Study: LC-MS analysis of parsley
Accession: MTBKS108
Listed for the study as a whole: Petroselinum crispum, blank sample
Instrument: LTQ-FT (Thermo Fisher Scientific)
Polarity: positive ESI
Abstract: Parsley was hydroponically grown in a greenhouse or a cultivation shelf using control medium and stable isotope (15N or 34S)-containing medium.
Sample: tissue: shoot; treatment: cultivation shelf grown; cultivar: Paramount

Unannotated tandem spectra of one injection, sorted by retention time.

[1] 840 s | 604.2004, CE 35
medium, 10–40 %: m/z 426.852	433.206	434.279	442.142	454.230	457.021	472.241	474.171	490.203	522.588	560.396	568.309	587.594
large, > 40 %: m/z 410.088	506.117	571.513	585.630	586.335

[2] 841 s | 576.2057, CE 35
medium, 10–40 %: m/z 192.073	278.816	315.342	354.296	383.418	400.315	414.144	443.344	444.258	445.931	447.237	461.227	518.872	531.229	539.450	558.897
large, > 40 %: m/z 557.382	558.224

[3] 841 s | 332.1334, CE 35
small, ≤ 10 %: m/z 152.009	170.035
large, > 40 %: m/z 314.167

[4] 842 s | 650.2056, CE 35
medium, 10–40 %: m/z 308.254	319.368	325.289	428.806	455.083	487.155	498.515	502.276	503.592	521.137	595.473	615.395	631.115
large, > 40 %: m/z 351.157	352.066	514.120	515.241	632.144

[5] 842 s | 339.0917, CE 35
small, ≤ 10 %: m/z 206.183	207.249	322.373
medium, 10–40 %: m/z 104.044	130.019	177.021	205.165	210.010	258.138	273.870	292.245	293.121	295.027	302.105	303.259	311.236
large, > 40 %: m/z 176.014	321.206

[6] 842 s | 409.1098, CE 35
medium, 10–40 %: m/z 231.947	243.194	246.029	263.041	278.779	288.013	347.198	348.889	372.757	390.130	399.233	400.746
large, > 40 %: m/z 230.953	261.024	262.173	280.086	334.089	391.240

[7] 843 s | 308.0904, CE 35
small, ≤ 10 %: m/z 291.090	292.063
medium, 10–40 %: m/z 161.987	163.018	163.981	234.050	235.015
large, > 40 %: m/z 179.001	180.026	180.959

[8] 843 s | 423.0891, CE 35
small, ≤ 10 %: m/z 259.902	261.089	348.062	377.069	386.990	404.427	405.306	414.453
medium, 10–40 %: m/z 358.734
large, > 40 %: m/z 247.080

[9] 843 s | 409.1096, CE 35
medium, 10–40 %: m/z 129.935	246.153	262.256	279.052	292.216	307.120	325.342	363.037	365.060	373.183	399.841
large, > 40 %: m/z 231.184	261.108	280.172	333.317	334.211	390.370	391.225

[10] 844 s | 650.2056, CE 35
medium, 10–40 %: m/z 277.099	302.242	308.278	353.028	353.909	355.399	395.067	485.038	487.235	488.277	535.135	585.937
large, > 40 %: m/z 351.140	514.355	517.368	518.406	613.526	632.138

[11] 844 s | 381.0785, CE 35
small, ≤ 10 %: m/z 316.812	335.241
medium, 10–40 %: m/z 233.163	260.154	307.952	314.064	334.041	344.918	362.354	371.363
large, > 40 %: m/z 201.039	219.009	251.107	259.109	291.070	293.178	319.060	363.153

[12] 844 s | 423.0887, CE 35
small, ≤ 10 %: m/z 261.087	348.065	357.854	376.943	387.024	404.097	414.128	414.813
medium, 10–40 %: m/z 405.136
large, > 40 %: m/z 247.073

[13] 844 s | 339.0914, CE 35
small, ≤ 10 %: m/z 175.091	192.092	210.196	297.149	302.214	303.113	308.214	309.123	322.145
medium, 10–40 %: m/z 130.073	177.136	257.923	279.086	293.092	311.154
large, > 40 %: m/z 176.097	320.279	321.164

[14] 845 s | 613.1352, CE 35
small, ≤ 10 %: m/z 466.098	538.294
medium, 10–40 %: m/z 409.199	595.170
large, > 40 %: m/z 355.087	484.196

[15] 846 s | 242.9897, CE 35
small, ≤ 10 %: m/z 154.847	173.202	197.981
medium, 10–40 %: m/z 123.948	129.080	141.847	168.116	168.985	169.950	171.991	176.948	181.180	197.207	210.268
large, > 40 %: m/z 196.070	214.144	225.037	226.036

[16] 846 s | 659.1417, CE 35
small, ≤ 10 %: m/z 511.185	640.368	641.232
medium, 10–40 %: m/z 336.998	469.165
large, > 40 %: m/z 493.123

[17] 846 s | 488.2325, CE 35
medium, 10–40 %: m/z 239.197	244.234	355.191	359.015	371.276	383.205	401.413	442.185	471.212	480.576
large, > 40 %: m/z 162.827	208.832	294.988	324.953	354.171	356.195	376.191	470.218

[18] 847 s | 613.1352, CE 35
small, ≤ 10 %: m/z 466.171
medium, 10–40 %: m/z 409.090	595.243
large, > 40 %: m/z 355.128	484.269

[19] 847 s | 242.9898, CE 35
small, ≤ 10 %: m/z 182.057	233.989
medium, 10–40 %: m/z 124.032	129.945	141.960	147.075	166.063	168.023	169.024	177.159	198.947	214.009	215.189
large, > 40 %: m/z 195.999	197.017	224.204	225.058	226.043

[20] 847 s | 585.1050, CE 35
small, ≤ 10 %: m/z 348.226	353.218	363.234	393.092	399.206
medium, 10–40 %: m/z 233.059	358.328	405.137	409.119	422.218	423.361	439.223	451.154	452.399	510.215	567.035
large, > 40 %: m/z 381.219	456.261

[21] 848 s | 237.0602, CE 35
small, ≤ 10 %: m/z 84.865	122.121	123.078	173.220	180.979	185.182	227.099
medium, 10–40 %: m/z 166.927	175.007	186.970	188.963	201.041	208.984	220.098
large, > 40 %: m/z 191.033	193.150	204.784	219.106

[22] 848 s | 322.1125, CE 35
small, ≤ 10 %: m/z 160.074	193.085	276.198	285.945
medium, 10–40 %: m/z 304.094
large, > 40 %: m/z 118.058	278.054

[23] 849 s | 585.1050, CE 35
small, ≤ 10 %: m/z 219.115	363.174	391.183	393.171	493.226	523.677	549.359	568.182
medium, 10–40 %: m/z 358.113	376.960	409.148	450.918	452.388	510.188	566.309	567.295
large, > 40 %: m/z 381.207	456.190

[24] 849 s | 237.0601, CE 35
small, ≤ 10 %: m/z 122.022	146.193	152.978	159.039	166.017	167.211	176.111	181.165
medium, 10–40 %: m/z 177.041	186.977	193.120	194.989	209.071	220.050	228.125
large, > 40 %: m/z 190.989	204.784	219.068

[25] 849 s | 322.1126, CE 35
small, ≤ 10 %: m/z 304.199
large, > 40 %: m/z 118.079	277.949

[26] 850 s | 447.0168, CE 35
small, ≤ 10 %: m/z 283.908	437.838
medium, 10–40 %: m/z 153.046	248.897	312.899	315.229	354.917	428.283	429.255
large, > 40 %: m/z 151.974	243.054	314.192

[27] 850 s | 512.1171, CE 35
medium, 10–40 %: m/z 192.001	242.972	268.321	289.995	308.017	337.180	346.959	349.309	365.050	366.308	378.138	409.651	422.928	446.209	493.389
large, > 40 %: m/z 304.974	383.147	494.224

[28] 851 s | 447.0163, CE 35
small, ≤ 10 %: m/z 249.084	315.213	411.267	428.210
medium, 10–40 %: m/z 152.017	312.886	314.170	355.071	429.223
large, > 40 %: m/z 242.998

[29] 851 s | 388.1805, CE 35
small, ≤ 10 %: m/z 144.993	324.343	344.330
medium, 10–40 %: m/z 162.930	370.273	370.915
large, > 40 %: m/z 208.770	324.963

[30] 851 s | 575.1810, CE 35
medium, 10–40 %: m/z 298.088	390.367	399.098	413.139	439.058	441.094	454.899	460.032	479.250	487.056	521.147	531.286	538.291	547.338	556.602
large, > 40 %: m/z 371.147	539.278	557.330
